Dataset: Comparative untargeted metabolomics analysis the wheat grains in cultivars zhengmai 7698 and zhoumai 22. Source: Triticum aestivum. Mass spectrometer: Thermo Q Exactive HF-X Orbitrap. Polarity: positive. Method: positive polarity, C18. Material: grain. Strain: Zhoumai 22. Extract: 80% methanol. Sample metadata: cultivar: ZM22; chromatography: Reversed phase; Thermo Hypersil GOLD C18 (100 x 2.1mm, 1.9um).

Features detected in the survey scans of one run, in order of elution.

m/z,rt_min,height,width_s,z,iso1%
501.1959,9.37,6.1e6,6,-,-
126.0914,9.37,3.8e6,10,-,-
299.7384,9.37,2.3e7,11,-,-
348.2377,9.37,1.8e7,13,1,31
301.9186,9.37,1.4e7,4,-,-
401.2655,9.37,1.1e7,5,-,-
302.5673,9.37,7.6e6,3,-,-
279.9718,9.37,6.1e6,10,-,-
546.9029,9.37,5.1e6,5,3,118
115.0544,9.37,4.5e6,11,-,-
280.2967,9.38,1.7e7,3,-,-
280.3078,9.38,1.1e7,5,-,-
541.3344,9.38,9.5e6,6,1,38
550.8912,9.38,7.8e6,13,-,-
280.2138,9.38,7.5e6,5,-,-
286.2711,9.38,6.5e6,11,-,-
263.2148,9.38,4.8e6,4,-,-
280.2867,9.38,1.7e7,13,-,-
280.2344,9.38,1.3e7,13,-,-
547.5190,9.38,1.2e7,3,1,39
303.2748,9.38,6.9e6,4,-,-
498.2819,9.38,4.6e6,4,-,-
438.2202,9.38,3.8e6,6,-,-
517.3677,9.38,3.8e6,8,-,-
457.2324,9.39,2.5e7,7,1,31
302.1503,9.39,2.0e7,11,1,21
479.2144,9.39,1.4e7,6,-,-
585.4123,9.39,1.1e7,11,1,42
520.2645,9.39,4.8e6,3,-,-
341.2446,9.40,4.4e6,4,-,-
934.5085,9.40,3.8e6,4,-,-
782.4601,9.41,3.8e6,10,-,-
350.3031,9.42,4.3e6,4,-,-
336.7468,9.43,1.8e7,4,2,41
280.2485,9.43,1.1e7,4,-,-
378.3332,9.43,8.4e6,6,-,-
476.3752,9.43,7.9e6,3,2,54
718.4923,9.43,7.4e6,3,-,-
497.2878,9.43,6.4e6,4,-,-
456.7841,9.43,5.1e6,4,-,-
424.2614,9.43,4.7e6,6,-,-
513.8855,9.44,1.2e7,3,2,74
461.2184,9.44,1.1e7,7,1,30
378.2459,9.44,9.9e6,5,-,-
259.2453,9.44,8.2e6,33,-,-
529.2065,9.44,6.8e6,7,-,-
633.4702,9.44,5.3e6,5,1,44
685.3760,9.44,5.2e6,5,-,-
281.2481,9.44,5.1e6,6,-,-
504.3061,9.44,4.6e6,5,-,-
295.2246,9.44,4.5e6,6,-,-
351.2207,9.45,2.5e7,6,1,15
367.2841,9.45,2.5e7,5,1,24
319.1945,9.45,2.0e7,6,1,32
317.2060,9.45,1.9e7,5,-,-
745.5570,9.45,9.8e6,25,-,-
499.1287,9.45,9.4e6,6,1,43
393.2296,9.45,8.4e6,6,-,-
349.2831,9.45,5.5e6,5,-,-
812.6150,9.45,4.5e6,23,-,-
595.1457,9.45,4.3e6,5,-,-
1014.6055,9.45,4.2e6,8,-,-
443.3510,9.45,4.1e6,8,-,-
369.2996,9.45,4.0e6,5,-,-
551.3960,9.46,2.5e7,3,2,67
279.2320,9.46,2.1e7,5,-,-
671.4554,9.46,2.0e7,5,1,44
393.2405,9.46,1.6e7,6,-,-
587.9005,9.46,1.4e7,5,2,71
423.2587,9.46,1.4e7,6,-,-
399.2483,9.46,1.1e7,5,-,-
655.4911,9.46,8.3e6,8,1,43
465.3334,9.46,7.5e6,9,1,43
793.5142,9.46,7.5e6,3,1,52
265.2526,9.46,7.4e6,5,-,-
667.4248,9.46,6.8e6,5,2,81
376.8096,9.46,6.0e6,5,-,-
691.3898,9.46,5.4e6,4,-,-
366.2689,9.46,5.1e6,4,-,-
366.7703,9.46,4.4e6,3,-,-
688.4887,9.46,4.1e6,8,-,-
802.0437,9.46,4.1e6,9,-,-
482.3235,9.46,4.1e6,5,-,-
731.5426,9.46,3.9e6,3,-,-
677.4726,9.47,2.4e7,4,1,47
459.1707,9.47,1.8e7,6,1,26
496.3600,9.47,1.5e7,5,-,-
623.4021,9.47,8.4e6,3,1,45
521.1407,9.47,3.9e6,7,-,-
770.5016,9.47,3.8e6,13,-,-
621.4399,9.47,3.8e6,4,-,-
474.3785,9.48,2.2e7,5,1,36
391.1833,9.48,1.9e7,6,1,21
760.4861,9.48,1.1e7,16,1,48
1104.7576,9.48,7.8e6,5,1,68
507.2247,9.48,7.7e6,7,-,-
349.2055,9.48,6.5e6,6,-,-
587.5485,9.48,4.4e6,9,-,-
273.1798,9.48,4.3e6,5,-,-
364.2821,9.48,4.0e6,4,-,-
409.1616,9.48,3.8e6,10,-,-
808.5727,9.49,2.7e7,11,1,21
782.6367,9.49,7.3e6,9,-,-
746.5669,9.49,6.9e6,22,-,-
405.3343,9.49,6.0e6,8,-,-
643.5267,9.49,5.2e6,11,1,48
687.4796,9.49,5.2e6,7,-,-
385.1651,9.49,4.8e6,5,-,-
804.4628,9.49,4.8e6,8,-,-
453.1535,9.49,4.0e6,6,-,-
435.2239,9.49,3.9e6,4,-,-
685.4645,9.49,3.9e6,7,-,-
780.5505,9.50,2.0e7,10,1,46
302.2365,9.50,1.2e7,3,-,-
377.2041,9.50,1.0e7,7,-,-
766.5353,9.50,9.9e6,9,1,53
437.1927,9.50,5.2e6,7,-,-
806.0595,9.50,4.5e6,6,-,-
933.7137,9.50,3.9e6,10,-,-
411.7677,9.50,3.9e6,15,2,51
745.4786,9.51,1.2e7,10,-,-
300.2897,9.51,8.9e6,5,1,24
1013.6006,9.51,6.5e6,10,-,-
322.2714,9.52,2.4e7,5,1,23
524.2724,9.52,6.6e6,4,-,-
197.0786,9.52,5.7e6,13,-,-
778.5359,9.52,5.6e6,11,-,-
804.6389,9.52,4.4e6,5,-,-
424.8964,9.52,3.8e6,7,-,-
502.2902,9.53,2.6e7,5,1,26
480.3083,9.53,1.9e7,5,1,31
979.5746,9.53,6.1e6,8,1,60
820.5248,9.54,5.9e6,10,-,-
135.0326,9.54,5.7e6,8,-,-
507.2694,9.55,1.3e7,5,1,25
529.2510,9.55,1.1e7,5,1,23
796.5461,9.55,9.9e6,8,1,54
181.0383,9.55,8.2e6,9,-,-
959.6490,9.55,7.0e6,19,-,-
349.2724,9.55,5.5e6,10,-,-
339.2895,9.55,5.5e6,11,-,-
865.5300,9.55,5.1e6,4,-,-
107.2873,9.55,3.9e6,19,-,-
818.5283,9.55,3.8e6,3,-,-
774.5639,9.56,1.4e7,14,1,51
619.5203,9.56,1.2e7,18,-,-
107.1782,9.56,7.7e6,10,-,-
612.3246,9.56,6.5e6,5,1,40
421.3286,9.56,5.7e6,6,-,-
658.4280,9.56,5.6e6,7,-,-
419.3130,9.56,5.3e6,6,-,-
1303.9156,9.56,4.9e6,4,1,47
280.6546,9.56,4.8e6,3,-,-
485.2636,9.56,4.7e6,4,-,-
1025.5717,9.56,4.3e6,17,-,-
444.7855,9.56,4.3e6,5,2,84
661.4351,9.56,4.0e6,7,2,96
491.2900,9.57,4.4e6,9,-,-
284.6762,9.57,4.0e6,4,-,-
276.6521,9.58,2.0e7,4,2,27
534.2958,9.58,1.7e7,4,1,26
1458.9329,9.58,1.7e7,3,1,87
722.2840,9.58,1.4e7,9,1,34
1081.6414,9.58,1.2e7,3,1,54
1299.8842,9.58,1.2e7,3,1,81
283.6603,9.58,9.0e6,5,2,26
1255.9150,9.58,5.9e6,5,1,55
507.3244,9.58,4.7e6,3,2,55
564.3149,9.58,4.4e6,7,-,-
1017.6876,9.58,4.1e6,4,1,50
654.2965,9.59,2.2e7,7,1,35
602.2738,9.59,1.6e7,8,1,29
526.3040,9.59,1.6e7,4,2,64
765.9871,9.59,9.8e6,3,2,74
737.9525,9.59,9.3e6,5,2,84
403.2821,9.59,7.6e6,8,-,-
716.2667,9.59,7.2e6,5,-,-
518.8217,9.59,6.0e6,4,-,-
437.2046,9.59,5.9e6,8,-,-
1149.6288,9.59,4.2e6,4,-,-
909.6040,9.59,3.9e6,2,-,-
478.3292,9.59,2.6e7,6,1,26
401.2660,9.59,2.1e7,5,1,21
104.1074,9.59,1.9e7,9,-,-
402.2978,9.59,1.7e7,5,1,27
365.2663,9.59,8.8e6,4,-,-
557.5012,9.59,6.7e6,6,-,-
496.5449,9.59,5.3e6,7,-,-
658.9292,9.59,3.8e6,3,-,-
380.3158,9.60,5.9e6,5,-,-
858.2585,9.60,5.5e6,7,-,-
617.9154,9.60,4.4e6,8,-,-
601.2627,9.60,4.2e6,4,-,-
279.2417,9.61,1.5e7,3,-,-
402.8652,9.61,1.3e7,4,2,45
522.9035,9.61,1.3e7,4,2,65
388.2910,9.61,8.4e6,8,-,-
373.2455,9.61,7.2e6,7,-,-
356.2647,9.61,5.7e6,6,-,-
326.2365,9.61,4.9e6,5,-,-
595.4720,9.62,2.6e7,4,1,43
221.6253,9.62,8.6e6,8,-,-
346.2330,9.63,1.8e7,6,1,16
256.0083,9.63,1.2e7,3,-,-
530.4934,9.63,1.1e7,3,2,54
288.2894,9.63,7.9e6,6,-,-
790.2706,9.63,6.3e6,9,1,35
257.3605,9.63,5.2e6,5,-,-
255.1728,9.63,5.2e6,4,-,-
277.9564,9.63,5.0e6,4,-,-
256.5226,9.63,4.9e6,4,-,-
297.2902,9.63,4.4e6,6,-,-
262.2716,9.63,4.3e6,6,-,-
618.4167,9.63,4.2e6,6,-,-
275.2376,9.64,1.1e7,5,2,39
294.2197,9.64,7.1e6,5,-,-
358.2263,9.64,6.6e6,6,-,-
254.2482,9.64,5.2e6,6,-,-
440.3754,9.64,4.4e6,3,-,-
1196.8757,9.64,3.8e6,5,-,-
408.2033,9.65,9.9e6,7,-,-
221.6327,9.65,8.6e6,3,-,-
432.7855,9.65,5.3e6,4,-,-
319.2720,9.65,4.2e6,6,-,-
961.0949,9.65,3.7e6,5,-,-
427.3031,9.66,1.4e7,6,1,20
608.5225,9.66,1.4e7,4,1,37
256.1912,9.66,1.3e7,2,-,-
376.3185,9.66,1.0e7,5,1,21
1031.5881,9.66,8.8e6,10,-,-
278.1639,9.66,6.4e6,3,-,-
279.2313,9.67,1.5e7,6,1,23
314.2768,9.67,1.4e7,4,-,-
256.1837,9.67,9.4e6,2,-,-
278.1552,9.67,5.1e6,3,-,-
633.4545,9.67,4.1e6,10,-,-
323.1957,9.67,2.0e7,4,1,18
501.3759,9.67,7.3e6,9,-,-
782.6530,9.67,6.1e6,7,-,-
782.6366,9.67,5.0e6,5,-,-
589.4285,9.67,4.9e6,11,-,-
433.2871,9.67,3.9e6,3,-,-
183.0630,9.68,6.0e6,11,-,-
107.0643,9.69,1.9e7,16,-,-
958.6459,9.69,1.2e7,18,-,-
163.0131,9.69,9.5e6,10,-,-
301.2143,9.69,8.8e6,4,-,-
306.2792,9.69,5.6e6,10,-,-
490.2869,9.70,2.6e7,8,2,54
744.5535,9.70,2.0e7,25,-,-
107.1758,9.70,1.1e7,20,-,-
256.2336,9.70,9.9e6,2,-,-
482.2981,9.70,4.6e6,6,-,-
299.1958,9.71,1.8e7,7,1,17
325.2049,9.71,9.3e6,6,-,-
435.1705,9.71,6.0e6,7,-,-
485.3601,9.71,5.8e6,7,1,30
754.5375,9.71,5.6e6,15,-,-
1032.5914,9.71,5.2e6,7,-,-
369.2975,9.72,7.3e6,7,1,23
181.0384,9.72,7.0e6,7,-,-
367.1831,9.72,6.2e6,6,-,-
465.3341,9.72,5.6e6,8,-,-
135.0327,9.72,5.3e6,8,-,-
167.0228,9.72,5.0e6,7,-,-
498.9011,9.72,4.5e6,7,-,-
215.1256,9.72,4.5e6,21,-,-
963.7167,9.72,4.3e6,6,1,58
133.0026,9.72,4.1e6,8,-,-
635.4641,9.73,4.1e6,7,-,-
463.3183,9.73,3.8e6,7,-,-
872.5384,9.74,2.8e7,6,1,48
326.3053,9.74,2.5e7,5,1,22
591.4958,9.74,1.9e7,8,1,40
808.5760,9.74,1.9e7,6,1,41
780.5506,9.74,1.5e7,7,1,49
288.9218,9.74,1.3e7,13,-,-
133.0346,9.74,1.2e7,8,-,-
158.9642,9.74,1.2e7,8,-,-
410.7618,9.74,1.1e7,7,1,42
430.9138,9.74,9.0e6,17,-,-
393.2971,9.74,8.4e6,26,-,-
851.5494,9.74,8.4e6,5,1,51
220.9348,9.74,8.3e6,7,-,-
362.9261,9.74,7.0e6,8,-,-
479.3131,9.74,5.8e6,4,-,-
545.4023,9.74,5.8e6,12,-,-
933.7147,9.74,5.3e6,7,1,56
760.4869,9.74,5.1e6,7,1,44
397.2923,9.74,4.8e6,5,-,-
424.8967,9.74,4.6e6,10,-,-
963.6931,9.74,4.1e6,5,-,-
157.0837,9.74,3.9e6,6,-,-
767.5396,9.74,3.8e6,6,1,68
294.9388,9.74,3.8e6,8,-,-
595.2855,9.75,2.7e7,5,1,30
617.2674,9.75,1.9e7,5,1,29
457.3498,9.75,9.3e6,11,-,-
413.3237,9.75,9.1e6,9,-,-
141.0311,9.75,8.5e6,28,-,-
868.5311,9.75,8.0e6,5,1,51
643.5273,9.75,7.4e6,10,-,-
342.1158,9.75,6.8e6,10,-,-
429.3726,9.75,6.7e6,5,1,30
647.5580,9.75,4.6e6,8,1,51
791.4813,9.75,4.3e6,6,-,-
413.2662,9.76,7.2e6,13,-,-
846.5496,9.76,6.0e6,4,-,-
256.2570,9.76,5.1e6,3,-,-
521.3447,9.76,4.3e6,8,-,-
685.2547,9.76,4.0e6,4,-,-
351.2298,9.77,1.3e7,3,1,28
445.2714,9.77,6.4e6,5,-,-
382.2801,9.77,6.2e6,4,-,-
612.3253,9.78,1.0e7,4,-,-
373.2114,9.78,9.4e6,3,-,-
399.2595,9.78,8.4e6,3,-,-
483.2242,9.78,6.6e6,3,-,-
505.2059,9.78,6.5e6,3,-,-
373.2519,9.78,6.5e6,4,-,-
515.3962,9.78,6.0e6,2,-,-
489.2414,9.78,4.7e6,2,-,-
490.8936,9.79,2.1e7,3,2,73
325.7554,9.79,2.1e7,3,2,48
282.2139,9.79,1.8e7,5,-,-
696.5087,9.79,1.7e7,4,1,50
350.2568,9.79,1.6e7,3,-,-
304.3104,9.79,1.3e7,6,-,-
631.5279,9.79,1.2e7,3,-,-
239.2371,9.79,8.9e6,7,-,-
327.2207,9.79,8.7e6,4,-,-
437.2188,9.79,7.3e6,3,-,-
375.2484,9.79,5.7e6,5,-,-
566.8885,9.79,3.8e6,6,-,-
683.5436,9.80,1.5e7,3,-,-
271.2634,9.80,9.8e6,4,-,-
283.3009,9.81,2.4e7,13,-,-
304.3585,9.81,2.3e7,2,-,-
1303.9172,9.81,2.2e7,6,1,80
305.2849,9.81,2.0e7,3,-,-
416.3133,9.81,1.4e7,6,-,-
305.2378,9.81,1.0e7,4,-,-
300.9605,9.81,1.0e7,5,-,-
394.3317,9.81,7.3e6,5,-,-
421.3077,9.81,5.7e6,6,-,-
607.0267,9.82,2.5e7,5,2,73
399.3257,9.82,1.2e7,5,-,-
150.1359,9.82,6.5e6,11,-,-
1043.7031,9.82,1.4e7,5,-,-
283.5484,9.82,1.2e7,5,-,-
281.0179,9.82,1.1e7,4,-,-
520.3403,9.82,1.1e7,21,-,-
221.6336,9.83,2.4e7,7,-,-
209.1901,9.83,2.4e7,8,-,-
213.2043,9.83,1.9e7,11,-,-
442.8918,9.83,1.1e7,8,-,-
305.2301,9.83,1.1e7,3,-,-
151.1482,9.83,1.1e7,9,-,-
584.0285,9.83,1.0e7,6,-,-
524.3619,9.83,2.6e7,6,-,-
111.0807,9.83,1.9e7,10,-,-
223.2058,9.83,1.6e7,9,-,-
198.2219,9.83,1.5e7,9,-,-
107.0858,9.83,1.5e7,8,-,-
123.1170,9.83,1.5e7,10,-,-
485.2636,9.83,1.1e7,7,-,-
504.3446,9.83,6.9e6,3,-,-
177.1640,9.84,2.9e7,11,-,-
191.1795,9.84,2.9e7,9,1,21
109.1015,9.84,2.9e7,8,-,-
574.5356,9.84,2.3e7,4,2,94
205.1952,9.84,2.0e7,8,-,-
195.1746,9.84,2.0e7,11,-,-
153.1274,9.84,1.9e7,9,-,-
301.7543,9.84,1.9e7,11,-,-
794.6120,9.84,1.0e7,8,-,-
288.2873,9.84,9.0e6,14,-,-
698.5121,9.84,8.4e6,4,-,-
1307.9404,9.84,7.2e6,4,-,-
497.3242,9.84,6.3e6,3,-,-
140.8875,9.84,5.5e6,11,-,-
283.2675,9.84,2.9e7,5,-,-
264.2689,9.84,2.9e7,9,-,-
221.6286,9.84,2.4e7,9,-,-
439.2220,9.84,2.3e7,5,-,-
723.6615,9.84,2.2e7,8,2,57
181.1588,9.84,1.8e7,10,-,-
105.0702,9.84,8.6e6,6,-,-
305.6815,9.84,8.4e6,10,-,-
224.2374,9.84,6.4e6,3,-,-
563.2971,9.84,5.4e6,3,2,101
320.2351,9.85,2.2e7,15,-,-
125.0962,9.85,1.8e7,11,-,-
139.1117,9.85,1.7e7,10,-,-
109.0651,9.85,1.5e7,8,-,-
165.1640,9.85,1.1e7,6,-,-
137.1325,9.85,1.1e7,8,-,-
140.8848,9.85,7.4e6,10,-,-
305.3623,9.85,6.8e6,12,-,-
281.9842,9.86,2.0e7,7,-,-
